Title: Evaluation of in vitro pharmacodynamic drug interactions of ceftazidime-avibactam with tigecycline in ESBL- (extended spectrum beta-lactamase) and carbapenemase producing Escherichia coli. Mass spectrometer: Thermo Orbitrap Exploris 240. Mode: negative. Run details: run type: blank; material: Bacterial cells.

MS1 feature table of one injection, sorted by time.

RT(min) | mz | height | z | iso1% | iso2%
13.88 | 65.015 | 5.5e5 | - | - | -
13.88 | 91.030 | 2.0e5 | - | - | -
13.88 | 132.057 | 1.3e5 | - | - | -
13.88 | 130.041 | 9.7e4 | - | - | -
13.88 | 145.052 | 9.5e4 | - | - | -
13.88 | 107.036 | 9.2e4 | - | - | -
13.88 | 157.052 | 8.4e4 | - | - | -
13.88 | 171.068 | 8.1e4 | - | - | -
13.88 | 122.036 | 7.2e4 | - | - | -
13.88 | 136.052 | 6.9e4 | - | - | -
13.88 | 134.036 | 6.8e4 | - | - | -
13.88 | 163.063 | 6.5e4 | - | - | -
13.88 | 205.937 | 6.3e4 | - | - | -
13.88 | 148.052 | 5.9e4 | - | - | -
13.92 | 136.863 | 4.5e5 | - | - | -
13.93 | 65.015 | 4.1e5 | - | - | -
13.93 | 203.940 | 7.3e4 | - | - | -
13.93 | 194.974 | 6.4e4 | - | - | -
13.94 | 61.018 | 1.8e6 | - | - | -
13.95 | 176.826 | 6.5e4 | - | - | -
13.98 | 63.993 | 6.6e4 | - | - | -
13.99 | 203.940 | 8.4e4 | - | - | -
13.99 | 145.052 | 7.8e4 | - | - | -
14.00 | 61.989 | 1.0e5 | - | - | -
14.04 | 65.015 | 5.0e5 | 1 | 6 | -
14.05 | 167.837 | 1.3e6 | - | - | -
14.05 | 123.902 | 1.2e6 | - | - | -
14.05 | 170.833 | 8.2e5 | - | - | -
14.05 | 73.030 | 4.1e5 | - | - | -
14.06 | 146.966 | 5.9e5 | - | - | -
14.08 | 89.025 | 5.5e5 | - | - | -
14.10 | 61.018 | 1.9e6 | - | - | -
14.10 | 83.025 | 7.2e5 | - | - | -
14.11 | 170.833 | 8.1e5 | - | - | -
14.11 | 65.015 | 4.1e5 | - | - | -
14.14 | 121.030 | 1.8e5 | - | - | -
14.15 | 61.018 | 1.8e6 | - | - | -
14.17 | 155.002 | 6.9e5 | - | - | -
14.18 | 61.018 | 1.7e6 | - | - | -
14.19 | 106.041 | 1.2e6 | - | - | -
14.19 | 83.025 | 1.0e6 | - | - | -
14.19 | 65.015 | 6.4e5 | - | - | -
14.19 | 145.052 | 1.0e5 | - | - | -
14.19 | 107.036 | 9.4e4 | - | - | -
14.19 | 132.057 | 9.0e4 | - | - | -
14.19 | 120.057 | 8.3e4 | - | - | -
14.19 | 122.036 | 7.6e4 | - | - | -
14.19 | 118.041 | 6.5e4 | - | - | -
14.19 | 134.036 | 6.5e4 | - | - | -
14.19 | 110.036 | 6.5e4 | - | - | -
14.19 | 136.052 | 6.5e4 | - | - | -
14.19 | 131.037 | 6.1e4 | - | - | -
14.19 | 148.052 | 5.8e4 | - | - | -
14.20 | 123.902 | 1.2e6 | - | - | -
14.21 | 141.017 | 1.4e6 | - | - | -
14.21 | 83.025 | 4.8e5 | - | - | -
14.22 | 60.017 | 9.3e4 | - | - | -
14.23 | 61.018 | 1.8e6 | - | - | -
14.25 | 170.833 | 7.0e5 | - | - | -
14.25 | 106.041 | 6.6e5 | - | - | -
14.25 | 65.015 | 4.2e5 | - | - | -
14.26 | 179.038 | 1.7e5 | - | - | -
14.27 | 123.902 | 1.2e6 | - | - | -
14.27 | 136.863 | 4.5e5 | - | - | -
14.28 | 176.826 | 5.6e4 | - | - | -
14.30 | 61.018 | 1.8e6 | - | - | -
14.32 | 61.018 | 1.8e6 | - | - | -
14.32 | 106.041 | 5.9e5 | - | - | -
14.32 | 130.041 | 6.7e4 | - | - | -
14.35 | 61.018 | 1.7e6 | - | - | -
14.35 | 141.017 | 1.3e6 | - | - | -
14.35 | 167.837 | 1.0e6 | - | - | -
14.36 | 155.002 | 7.4e5 | - | - | -
14.37 | 170.833 | 6.8e5 | - | - | -
14.38 | 146.966 | 5.7e5 | - | - | -
14.39 | 123.902 | 1.1e6 | - | - | -
14.41 | 141.017 | 1.3e6 | - | - | -
14.42 | 116.929 | 7.2e5 | - | - | -
14.42 | 65.015 | 3.2e5 | - | - | -
14.42 | 203.940 | 1.9e5 | - | - | -
14.42 | 194.974 | 1.5e5 | - | - | -
14.42 | 205.938 | 7.6e4 | - | - | -
14.42 | 171.068 | 7.2e4 | - | - | -
14.43 | 89.024 | 5.7e5 | - | - | -
14.47 | 170.833 | 6.8e5 | - | - | -
14.51 | 61.018 | 1.7e6 | - | - | -
14.52 | 83.025 | 6.2e5 | - | - | -
14.52 | 73.030 | 4.2e5 | - | - | -
14.53 | 61.018 | 1.8e6 | - | - | -
14.53 | 179.038 | 2.0e5 | - | - | -
14.55 | 123.902 | 1.2e6 | - | - | -
14.56 | 180.924 | 5.5e5 | - | - | -
14.56 | 156.991 | 3.6e5 | - | - | -
14.56 | 273.852 | 1.1e5 | - | - | -
14.57 | 146.966 | 5.5e5 | - | - | -
14.58 | 136.863 | 3.9e5 | - | - | -
14.59 | 83.025 | 6.8e5 | - | - | -
14.59 | 203.940 | 8.1e4 | - | - | -
14.61 | 167.837 | 9.9e5 | - | - | -
14.61 | 121.030 | 1.8e5 | 1 | 14 | -
14.61 | 119.947 | 8.0e4 | - | - | -
14.62 | 141.017 | 1.3e6 | - | - | -
14.62 | 170.833 | 6.1e5 | - | - | -
14.62 | 136.863 | 3.8e5 | - | - | -
14.66 | 106.041 | 6.5e5 | - | - | -
14.67 | 65.015 | 3.6e5 | - | - | -
14.70 | 61.018 | 1.8e6 | - | - | -
14.71 | 83.025 | 7.5e5 | - | - | -
14.71 | 121.030 | 1.6e5 | - | - | -
14.71 | 145.052 | 5.8e4 | - | - | -
14.72 | 170.833 | 6.1e5 | - | - | -
14.74 | 194.974 | 8.3e4 | - | - | -
14.75 | 156.991 | 3.3e5 | - | - | -
14.76 | 136.863 | 3.8e5 | - | - | -
14.77 | 167.837 | 9.2e5 | - | - | -
14.78 | 123.902 | 1.2e6 | - | - | -
14.83 | 89.025 | 6.1e5 | - | - | -
14.85 | 170.834 | 6.2e5 | - | - | -
14.85 | 136.863 | 3.2e5 | - | - | -
14.86 | 167.837 | 9.4e5 | - | - | -
14.86 | 106.041 | 8.6e5 | 1 | 6 | -
14.86 | 65.015 | 5.1e5 | - | - | -
14.86 | 91.030 | 1.6e5 | - | - | -
14.86 | 107.037 | 9.3e4 | - | - | -
14.86 | 157.052 | 8.2e4 | - | - | -
14.86 | 132.057 | 7.2e4 | - | - | -
14.86 | 130.041 | 7.0e4 | - | - | -
14.87 | 73.030 | 4.0e5 | - | - | -
14.89 | 141.017 | 1.3e6 | - | - | -
14.90 | 61.018 | 1.8e6 | - | - | -
14.90 | 132.868 | 1.4e6 | - | - | -
14.91 | 146.966 | 4.7e5 | - | - | -
14.93 | 167.837 | 9.0e5 | - | - | -
14.94 | 106.041 | 9.5e5 | - | - | -
14.94 | 65.015 | 7.2e5 | 1 | 4 | -
14.94 | 145.052 | 1.2e5 | - | - | -
14.94 | 90.010 | 1.1e5 | - | - | -
14.94 | 131.036 | 9.0e4 | - | - | -
14.94 | 171.068 | 8.1e4 | - | - | -
14.94 | 116.026 | 7.3e4 | - | - | -
14.94 | 107.036 | 7.0e4 | - | - | -
14.94 | 118.041 | 6.7e4 | - | - | -
14.94 | 136.052 | 6.3e4 | - | - | -
14.94 | 66.010 | 5.5e4 | - | - | -
14.95 | 61.018 | 1.7e6 | - | - | -
14.95 | 194.974 | 1.3e5 | - | - | -
14.95 | 203.940 | 1.1e5 | - | - | -
14.97 | 65.015 | 4.0e5 | - | - | -
14.98 | 167.837 | 9.0e5 | - | - | -
15.00 | 141.017 | 1.3e6 | - | - | -
15.00 | 61.021 | 5.6e4 | - | - | -
15.02 | 136.863 | 3.5e5 | - | - | -
15.05 | 194.906 | 1.9e6 | - | - | -
15.06 | 89.025 | 5.9e5 | - | - | -
15.06 | 73.030 | 4.0e5 | 1 | 5 | -
15.07 | 61.018 | 1.7e6 | - | - | -
15.07 | 136.863 | 3.4e5 | - | - | -
15.09 | 141.017 | 1.2e6 | - | - | -
15.11 | 136.863 | 3.3e5 | - | - | -
15.12 | 179.038 | 1.7e5 | - | - | -
15.13 | 167.837 | 8.6e5 | - | - | -
15.13 | 73.030 | 4.1e5 | - | - | -
15.14 | 136.863 | 3.1e5 | - | - | -
15.18 | 106.041 | 7.0e5 | - | - | -
15.18 | 65.015 | 3.8e5 | - | - | -
15.20 | 61.018 | 1.8e6 | - | - | -
15.21 | 194.906 | 1.9e6 | - | - | -
15.21 | 145.052 | 8.9e4 | - | - | -
15.23 | 123.902 | 1.3e6 | - | - | -
15.27 | 123.902 | 1.1e6 | - | - | -
15.28 | 61.018 | 1.8e6 | - | - | -
15.28 | 141.017 | 1.2e6 | - | - | -
15.28 | 106.041 | 5.0e5 | - | - | -
15.28 | 136.863 | 3.4e5 | - | - | -
15.30 | 73.030 | 4.1e5 | - | - | -
15.31 | 141.017 | 1.2e6 | - | - | -
15.31 | 89.025 | 5.9e5 | - | - | -
15.32 | 131.037 | 6.8e4 | - | - | -
15.34 | 132.868 | 1.3e6 | - | - | -
15.34 | 61.988 | 5.7e4 | - | - | -
15.35 | 73.030 | 4.4e5 | 1 | 4 | -
15.35 | 146.966 | 3.4e5 | - | - | -
15.36 | 83.025 | 9.1e5 | - | - | -
15.36 | 106.041 | 6.5e5 | - | - | -
15.36 | 65.015 | 5.6e5 | - | - | -
15.36 | 91.030 | 1.6e5 | - | - | -
15.36 | 145.052 | 7.6e4 | - | - | -
15.36 | 65.999 | 7.0e4 | - | - | -
15.36 | 90.010 | 5.7e4 | - | - | -
15.37 | 130.041 | 5.8e4 | - | - | -
15.37 | 159.894 | 5.7e4 | - | - | -
15.38 | 170.834 | 6.4e5 | - | - | -
15.39 | 134.036 | 5.6e4 | - | - | -
15.43 | 141.017 | 1.2e6 | - | - | -
15.43 | 167.837 | 1.1e6 | - | - | -
15.43 | 170.833 | 7.4e5 | - | - | -
15.44 | 160.893 | 1.3e5 | - | - | -
15.44 | 203.940 | 5.7e4 | - | - | -
15.45 | 158.893 | 6.3e4 | - | - | -
15.46 | 73.030 | 4.2e5 | - | - | -
